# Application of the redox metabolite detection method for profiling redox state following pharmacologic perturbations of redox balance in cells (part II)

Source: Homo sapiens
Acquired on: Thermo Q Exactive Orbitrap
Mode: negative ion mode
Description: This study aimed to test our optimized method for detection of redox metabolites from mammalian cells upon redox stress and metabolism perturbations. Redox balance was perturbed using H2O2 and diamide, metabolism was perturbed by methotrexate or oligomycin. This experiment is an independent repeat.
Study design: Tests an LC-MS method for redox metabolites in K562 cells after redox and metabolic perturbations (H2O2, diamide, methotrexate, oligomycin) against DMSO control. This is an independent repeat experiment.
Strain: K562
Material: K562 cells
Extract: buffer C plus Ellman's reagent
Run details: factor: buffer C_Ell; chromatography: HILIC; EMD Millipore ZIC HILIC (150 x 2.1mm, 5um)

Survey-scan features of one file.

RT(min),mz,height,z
9.68,122.985,3.0e6,-
9.68,168.043,2.1e6,-
9.68,152.012,2.0e6,-
9.68,427.126,1.6e6,1
9.68,548.191,1.5e6,1
9.68,154.028,1.1e6,-
9.71,146.046,1.3e8,1
9.71,128.035,1.6e7,1
9.71,102.056,7.3e6,1
9.71,329.113,5.8e6,1
9.71,174.033,1.1e6,-
9.75,174.041,1.4e8,1
9.75,130.051,7.0e6,1
9.75,350.074,4.2e6,1
9.75,114.020,1.4e6,-
9.75,156.030,1.1e6,-
9.85,686.125,2.8e6,1
9.89,367.053,5.4e6,1
9.89,147.030,3.1e6,-
9.89,251.024,1.9e6,2
9.91,304.061,4.4e7,1
9.91,385.063,1.2e6,-
9.93,503.055,1.0e8,1
9.93,153.997,3.6e7,1
9.93,132.030,2.0e7,1
9.93,199.983,1.2e6,-
9.94,347.039,2.1e6,1
9.96,171.007,6.6e6,1
9.98,426.023,5.5e6,1
10.03,714.095,1.3e6,1
10.10,210.029,2.7e7,1
10.10,78.959,7.0e6,-
10.10,421.065,6.2e6,1
10.10,135.030,5.6e6,-
10.10,192.018,2.8e6,1
10.10,88.040,1.1e6,-
10.12,632.103,1.4e6,1
10.14,302.534,3.2e6,-
10.14,112.052,1.3e6,1
10.16,277.944,1.2e7,1
10.18,606.076,3.1e7,1
10.18,117.019,7.6e6,1
10.18,273.038,1.6e6,1
10.21,168.991,2.1e6,-
10.25,361.018,2.8e6,1
10.25,121.030,2.2e6,-
10.25,94.981,1.6e6,-
10.36,191.020,1.3e7,1
10.36,147.030,8.9e6,-
10.36,209.031,2.8e6,1
10.36,87.009,2.5e6,1
10.39,129.019,6.7e6,1
10.43,145.014,8.6e6,1
10.43,101.024,4.0e6,1
10.50,163.025,1.8e6,1
10.50,75.009,1.4e6,-
10.54,96.970,6.6e6,-
10.57,78.959,3.2e6,-
10.57,229.012,3.0e6,1
10.59,326.989,1.3e6,1
10.61,245.972,7.0e6,1
10.61,314.906,2.7e6,-
10.63,414.847,2.5e6,-
10.63,512.823,2.3e6,1
10.63,480.983,1.5e6,1
10.65,96.970,4.2e7,1
10.65,194.947,3.5e7,1
10.65,176.936,2.2e7,-
10.65,78.959,6.5e6,-
10.65,115.004,1.5e6,-
10.65,216.929,1.2e6,-
10.67,292.924,5.9e6,-
10.68,412.883,2.0e6,-
10.72,221.060,2.8e6,1
10.75,133.014,1.2e8,1
10.75,333.060,3.3e6,1
10.77,275.022,2.9e6,1
10.79,115.004,1.1e7,1
10.79,168.991,3.8e6,-
10.79,105.019,2.7e6,-
10.79,158.925,1.4e6,-
10.79,266.968,1.3e6,1
10.81,357.000,2.4e6,1
10.83,179.056,7.1e7,1
10.83,259.023,5.2e6,1
10.83,161.046,3.8e6,1
10.83,277.033,2.8e6,1
10.83,165.041,1.3e6,-
10.86,505.988,6.6e7,1
10.86,426.023,6.3e6,1
10.88,527.957,4.5e6,-
10.90,263.475,3.9e6,2
10.90,289.033,3.0e6,-
10.93,528.960,1.1e6,-
11.01,402.996,1.9e6,1
11.08,565.049,2.7e7,1
11.08,207.015,1.3e7,1
11.08,422.027,1.9e6,-
11.10,423.023,7.7e6,1
11.11,135.030,4.5e7,1
11.11,282.020,1.4e6,2
11.22,319.044,1.1e6,1
11.33,259.023,8.3e6,1
11.33,303.084,4.8e6,1
11.33,425.081,4.6e6,1
11.33,285.073,1.2e6,1
11.33,401.061,1.1e6,1
11.39,393.008,2.8e6,1
11.40,184.986,5.7e6,1
11.44,133.014,1.7e6,-
11.46,261.949,1.7e6,1
11.55,118.999,1.3e6,1
11.66,94.981,1.1e6,-
11.80,166.975,4.4e6,1
11.80,78.959,1.3e6,-
11.82,611.148,4.3e6,1
11.84,165.041,2.6e6,1
11.84,305.069,1.2e6,2
11.88,88.988,3.2e6,1
11.88,209.031,1.9e6,1
11.95,482.961,2.2e7,1
11.97,504.930,2.0e6,1
11.97,402.996,1.5e6,1
11.97,251.962,1.3e6,2
11.99,96.960,3.8e6,-
11.99,275.018,1.2e6,1
12.13,96.960,3.0e7,1
12.13,194.928,2.6e7,1
12.13,216.910,2.4e6,-
12.13,129.019,2.0e6,-
12.17,173.009,3.2e6,1
12.28,191.020,4.0e7,1
12.28,111.009,2.7e6,-
12.31,338.989,7.0e6,1
12.31,481.978,3.8e6,1
12.31,96.970,1.6e6,-
12.49,123.999,1.5e6,-
12.64,108.004,3.3e6,-
12.68,197.994,3.5e6,1
12.71,106.996,1.4e7,1
12.71,197.996,4.5e6,1
12.71,198.986,3.2e6,-
12.71,197.999,1.7e6,1
12.71,197.974,1.6e6,-
12.75,197.987,6.7e8,1
12.75,153.997,7.4e7,1
12.75,152.989,1.1e7,1
12.75,123.999,9.7e6,1
12.75,108.004,5.2e6,1
12.75,122.991,4.4e6,1
12.75,418.963,2.1e6,-
12.75,110.991,1.8e6,-
12.75,107.991,1.3e6,-
12.78,197.978,4.1e6,-
12.78,151.994,3.4e6,-
12.78,219.969,1.2e6,1
12.78,198.002,1.2e6,-
12.82,458.903,1.1e6,-
12.86,197.979,3.1e6,-
13.00,521.984,2.4e6,1
13.02,579.028,3.9e6,1
13.55,145.098,1.4e6,1
13.62,121.030,1.1e6,1
13.64,302.052,4.2e6,1
13.66,320.063,1.0e7,1
14.13,521.328,3.8e6,-
14.13,695.444,1.6e6,1
14.15,347.217,2.5e6,1
14.16,173.105,4.5e7,1
14.16,131.083,8.4e6,1
14.22,369.199,2.6e6,1
14.38,195.087,1.3e6,1
18.61,122.968,1.2e6,-
18.90,122.968,5.5e7,1
18.90,140.978,1.1e7,-
18.90,272.922,1.4e6,-
18.90,230.936,1.1e6,-
18.90,348.388,1.1e6,2
18.92,334.896,4.1e7,-
18.92,347.886,1.2e7,1
18.94,228.932,7.5e7,-
18.94,188.939,7.4e7,1
18.94,294.904,4.4e7,1
18.94,400.868,4.1e7,1
18.94,162.960,3.2e7,1
18.94,440.861,1.9e7,1
18.94,206.950,1.2e7,1
18.94,612.799,9.5e6,1
18.94,268.924,8.9e6,1
18.94,546.825,5.6e6,1
18.94,824.729,5.2e6,1
18.94,930.694,3.0e6,1
18.94,718.764,2.2e6,-
18.94,96.988,1.6e6,-
18.94,665.781,1.5e6,-
18.94,738.760,1.3e6,-
18.94,685.779,1.3e6,-
18.96,367.882,9.6e6,1
19.01,100.986,2.4e7,1
19.01,166.957,1.1e7,-
